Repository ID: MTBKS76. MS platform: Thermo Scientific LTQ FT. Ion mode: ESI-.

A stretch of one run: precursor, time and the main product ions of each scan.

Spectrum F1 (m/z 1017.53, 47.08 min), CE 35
969.31 (22), 970.52 (33), 971.35 (102), 973.24 (999), 974.38 (54), 997.32 (21)

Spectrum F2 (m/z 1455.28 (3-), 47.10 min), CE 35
1396.16 (109), 1401.27 (168), 1404.71 (115), 1405.53 (129), 1406.99 (116), 1408.08 (136), 1410.27 (123), 1411.53 (127), 1412.61 (200), 1413.40 (309), 1414.52 (113), 1415.34 (156), 1416.25 (351), 1417.14 (308), 1418.17 (132), 1418.93 (204), 1420.88 (106), 1421.80 (197), 1422.70 (571), 1423.64 (277), 1426.31 (368), 1427.46 (786), 1428.56 (502), 1432.31 (341), 1433.25 (354), 1434.07 (999), 1434.83 (333), 1437.75 (198)

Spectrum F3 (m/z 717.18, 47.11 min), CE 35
271.06 (30), 283.06 (106), 444.99 (53), 537.11 (999), 538.07 (267), 555.05 (163), 556.06 (36), 649.11 (35), 650.20 (24), 670.99 (117), 672.05 (39), 673.12 (32), 697.14 (34)

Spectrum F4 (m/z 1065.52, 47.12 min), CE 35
447.46 (20), 591.28 (24), 609.21 (270), 610.22 (109), 631.19 (36), 672.91 (36), 674.24 (28), 717.24 (93), 718.29 (31), 771.26 (121), 772.25 (95), 775.06 (87), 885.12 (26), 903.29 (405), 904.31 (187), 915.43 (57), 916.38 (41), 933.32 (999), 934.37 (422), 1018.31 (21), 1019.27 (52), 1020.28 (51), 1021.14 (70), 1041.20 (25), 1047.27 (157), 1048.34 (53)

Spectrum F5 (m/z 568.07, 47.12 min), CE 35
207.06 (173), 218.99 (23), 271.02 (33), 303.98 (108), 322.84 (28), 347.80 (999), 348.83 (29), 430.65 (23), 486.02 (20), 498.59 (28), 499.89 (40), 500.81 (75), 505.91 (24), 508.65 (37), 520.85 (50), 522.00 (22), 523.03 (44), 524.78 (29), 535.09 (140), 535.72 (31), 543.41 (25), 548.81 (23)

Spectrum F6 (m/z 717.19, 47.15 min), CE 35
271.02 (34), 283.09 (69), 445.15 (45), 537.07 (999), 538.18 (317), 555.01 (110), 556.06 (23), 649.10 (44), 669.02 (21), 670.97 (80), 672.06 (38), 673.08 (33), 697.93 (23)

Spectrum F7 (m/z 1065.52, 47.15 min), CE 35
591.34 (34), 609.31 (412), 610.37 (84), 631.12 (35), 673.37 (51), 674.21 (42), 717.38 (83), 753.33 (57), 771.48 (168), 772.40 (43), 775.24 (152), 776.26 (42), 885.41 (41), 903.31 (536), 904.28 (175), 905.78 (69), 915.31 (109), 916.29 (29), 933.34 (999), 934.39 (490), 1018.03 (29), 1019.22 (73), 1020.15 (88), 1021.23 (60), 1022.12 (32), 1043.25 (46), 1047.32 (193), 1048.33 (75)

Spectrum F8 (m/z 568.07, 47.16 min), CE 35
206.97 (205), 271.12 (48), 304.16 (110), 347.78 (999), 430.13 (28), 483.61 (28), 498.83 (22), 499.87 (37), 500.83 (50), 506.05 (26), 519.70 (34), 521.08 (77), 521.86 (52), 522.81 (32), 535.15 (101), 536.13 (45), 537.23 (31), 544.66 (51), 549.32 (45)

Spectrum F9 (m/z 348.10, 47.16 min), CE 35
207.02 (999), 208.08 (123), 281.04 (21), 290.86 (268), 291.76 (24), 292.93 (32), 303.97 (978), 305.10 (203)

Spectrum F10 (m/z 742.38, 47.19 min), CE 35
611.20 (125), 612.19 (56), 682.23 (999), 683.29 (256), 696.10 (116), 697.17 (34), 698.11 (21), 698.99 (21)

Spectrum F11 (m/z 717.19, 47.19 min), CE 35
271.03 (33), 283.04 (90), 445.00 (28), 537.05 (999), 538.13 (286), 554.99 (114), 556.04 (30), 649.24 (45), 669.28 (23), 670.94 (109), 672.03 (47), 673.18 (29), 693.48 (21)

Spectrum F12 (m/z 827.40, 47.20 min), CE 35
357.28 (48), 466.48 (50), 575.17 (70), 619.18 (89), 645.14 (58), 667.96 (47), 690.30 (89), 732.36 (108), 733.93 (96), 741.91 (96), 759.34 (68), 760.05 (64), 762.77 (50), 766.23 (330), 767.24 (138), 767.96 (61), 769.69 (52), 779.35 (227), 780.42 (448), 781.06 (999), 783.06 (209), 783.84 (61), 793.09 (61), 798.27 (43), 805.17 (115), 807.25 (145), 808.14 (130), 809.18 (61)

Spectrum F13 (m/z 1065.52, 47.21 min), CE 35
447.35 (38), 523.23 (32), 591.33 (46), 609.23 (391), 610.33 (117), 673.08 (39), 689.29 (30), 717.38 (79), 753.35 (33), 771.34 (162), 772.46 (73), 775.30 (71), 776.04 (39), 885.49 (40), 903.32 (700), 904.38 (265), 915.20 (128), 927.43 (32), 933.33 (999), 934.43 (473), 988.27 (91), 1017.25 (49), 1019.23 (93), 1020.26 (138), 1021.21 (121), 1034.64 (33), 1047.35 (155), 1048.40 (94)

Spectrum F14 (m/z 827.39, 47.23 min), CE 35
271.07 (44), 618.95 (52), 663.11 (37), 664.95 (33), 688.08 (57), 706.36 (34), 707.33 (34), 712.59 (72), 733.80 (43), 745.02 (48), 749.42 (50), 758.85 (63), 764.72 (65), 766.26 (210), 767.41 (122), 768.66 (51), 769.86 (36), 770.96 (38), 779.82 (256), 780.86 (999), 781.58 (36), 782.53 (65), 783.37 (30), 795.33 (37), 802.76 (121), 804.66 (58), 805.35 (39), 809.21 (65)

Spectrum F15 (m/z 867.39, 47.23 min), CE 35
262.83 (119), 364.64 (96), 382.86 (117), 457.30 (270), 499.01 (51), 506.93 (50), 525.03 (73), 559.02 (58), 619.02 (227), 661.00 (150), 668.11 (301), 669.04 (40), 670.22 (44), 710.07 (328), 711.12 (65), 745.19 (44), 762.87 (52), 804.20 (54), 805.02 (107), 819.28 (31), 820.19 (69), 821.13 (71), 822.33 (214), 823.04 (999), 823.92 (57), 833.38 (34), 846.98 (52), 848.65 (36)

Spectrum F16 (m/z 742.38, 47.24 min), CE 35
611.17 (170), 612.25 (20), 682.20 (999), 683.23 (261), 696.17 (88), 697.10 (45), 698.22 (22)

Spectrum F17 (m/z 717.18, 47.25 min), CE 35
271.03 (23), 283.04 (73), 284.20 (21), 445.11 (39), 537.10 (999), 538.05 (289), 554.97 (119), 556.14 (31), 649.13 (26), 671.05 (118), 672.25 (23), 699.06 (28)

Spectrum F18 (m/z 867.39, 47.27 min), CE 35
262.74 (111), 322.70 (27), 364.62 (63), 382.69 (102), 457.23 (243), 499.20 (36), 506.96 (56), 524.68 (60), 558.76 (29), 601.12 (45), 618.90 (167), 660.96 (130), 668.07 (162), 669.09 (64), 710.04 (158), 711.19 (28), 762.99 (38), 804.91 (124), 819.95 (28), 821.07 (58), 822.31 (141), 823.01 (999), 833.20 (26), 848.26 (23)

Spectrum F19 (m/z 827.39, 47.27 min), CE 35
271.10 (30), 475.21 (32), 619.38 (142), 622.00 (42), 665.18 (36), 686.44 (36), 689.92 (32), 734.88 (36), 740.76 (45), 741.86 (40), 748.72 (65), 757.77 (49), 758.79 (46), 759.83 (35), 765.07 (62), 766.46 (62), 767.31 (72), 780.05 (148), 780.93 (999), 781.69 (26), 783.24 (31), 793.31 (26), 794.46 (39), 795.18 (28), 805.40 (52), 806.56 (45), 807.22 (50), 808.04 (37)

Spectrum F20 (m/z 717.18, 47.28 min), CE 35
271.10 (43), 283.09 (62), 445.04 (65), 537.06 (999), 538.05 (338), 555.05 (168), 556.25 (21), 649.21 (79), 669.74 (29), 670.98 (108), 671.98 (65), 673.15 (40)

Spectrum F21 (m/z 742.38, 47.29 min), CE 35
520.14 (22), 611.30 (259), 612.19 (69), 675.53 (23), 682.27 (999), 683.37 (227), 694.71 (30), 695.69 (37), 696.36 (100), 697.34 (48), 699.24 (44)

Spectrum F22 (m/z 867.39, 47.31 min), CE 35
262.92 (90), 364.69 (77), 382.82 (112), 457.27 (201), 465.04 (23), 499.24 (40), 506.99 (42), 524.74 (64), 600.90 (45), 618.84 (180), 661.04 (81), 668.10 (161), 710.01 (112), 711.04 (30), 744.79 (39), 763.05 (56), 804.54 (24), 805.16 (70), 820.64 (25), 821.65 (60), 823.03 (999), 824.07 (41), 847.21 (31), 848.25 (24), 849.29 (23)

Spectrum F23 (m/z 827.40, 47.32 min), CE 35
515.09 (39), 619.19 (121), 636.01 (27), 663.34 (28), 664.83 (27), 701.25 (29), 707.65 (32), 729.32 (29), 749.00 (120), 765.08 (50), 766.47 (262), 767.32 (42), 767.95 (48), 768.93 (42), 779.24 (48), 780.77 (999), 781.83 (117), 783.23 (97), 784.18 (40), 789.07 (32), 794.14 (34), 795.89 (29), 803.83 (41), 805.05 (38), 806.20 (44), 807.44 (33), 810.62 (34), 811.74 (34)

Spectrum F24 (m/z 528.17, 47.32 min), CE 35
271.07 (121), 319.14 (96), 320.12 (22), 407.05 (559), 408.07 (127), 409.15 (184), 410.18 (38), 441.03 (112), 450.10 (999), 451.08 (217), 460.23 (42), 460.93 (94), 466.23 (54), 468.84 (85), 470.89 (32), 480.30 (30), 480.91 (253), 482.05 (51), 483.09 (29), 484.10 (37), 485.09 (34), 510.97 (22)

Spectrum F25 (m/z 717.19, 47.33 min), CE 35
271.10 (38), 283.07 (75), 445.02 (71), 445.93 (26), 537.02 (999), 538.12 (318), 555.08 (98), 556.09 (33), 648.81 (22), 649.52 (45), 669.56 (33), 670.89 (170), 671.96 (41), 673.15 (72), 686.24 (28), 698.16 (45), 699.21 (49)

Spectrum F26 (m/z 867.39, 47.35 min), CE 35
262.88 (88), 340.83 (20), 364.63 (85), 382.71 (134), 457.18 (187), 499.23 (35), 506.92 (46), 524.98 (43), 558.96 (37), 601.00 (21), 618.91 (176), 660.94 (103), 668.07 (163), 669.14 (35), 703.06 (35), 710.04 (147), 711.01 (29), 727.87 (22), 744.87 (31), 762.87 (34), 804.91 (99), 821.29 (63), 823.00 (999), 824.02 (50), 833.21 (20), 848.36 (21), 849.18 (32)

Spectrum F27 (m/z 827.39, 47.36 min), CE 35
515.66 (111), 591.09 (79), 604.83 (73), 606.11 (125), 619.38 (215), 663.81 (78), 665.18 (81), 697.36 (71), 743.48 (123), 744.50 (91), 746.64 (77), 747.31 (125), 761.29 (91), 763.03 (90), 765.64 (155), 766.28 (535), 767.47 (267), 768.39 (77), 769.45 (139), 779.47 (269), 780.91 (999), 783.23 (96), 789.41 (70), 793.03 (80), 807.24 (135), 808.57 (87), 809.21 (123), 818.11 (88)

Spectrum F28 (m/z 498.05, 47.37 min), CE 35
309.00 (776), 310.03 (146), 311.06 (62), 326.88 (31), 376.07 (37), 410.03 (300), 411.02 (67), 436.02 (151), 437.14 (30), 453.89 (999), 454.88 (215)

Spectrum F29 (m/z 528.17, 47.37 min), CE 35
271.13 (103), 319.17 (81), 407.09 (617), 408.17 (143), 409.18 (175), 410.14 (29), 441.15 (92), 442.19 (30), 450.13 (999), 451.14 (269), 458.80 (20), 459.90 (21), 460.84 (168), 466.17 (29), 468.85 (115), 470.90 (43), 480.78 (258), 481.98 (102), 484.07 (43), 485.15 (37)

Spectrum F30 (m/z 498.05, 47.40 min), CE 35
309.05 (719), 309.99 (161), 311.03 (60), 376.00 (31), 410.04 (278), 410.99 (86), 435.97 (159), 437.04 (25), 453.88 (999), 454.96 (222)
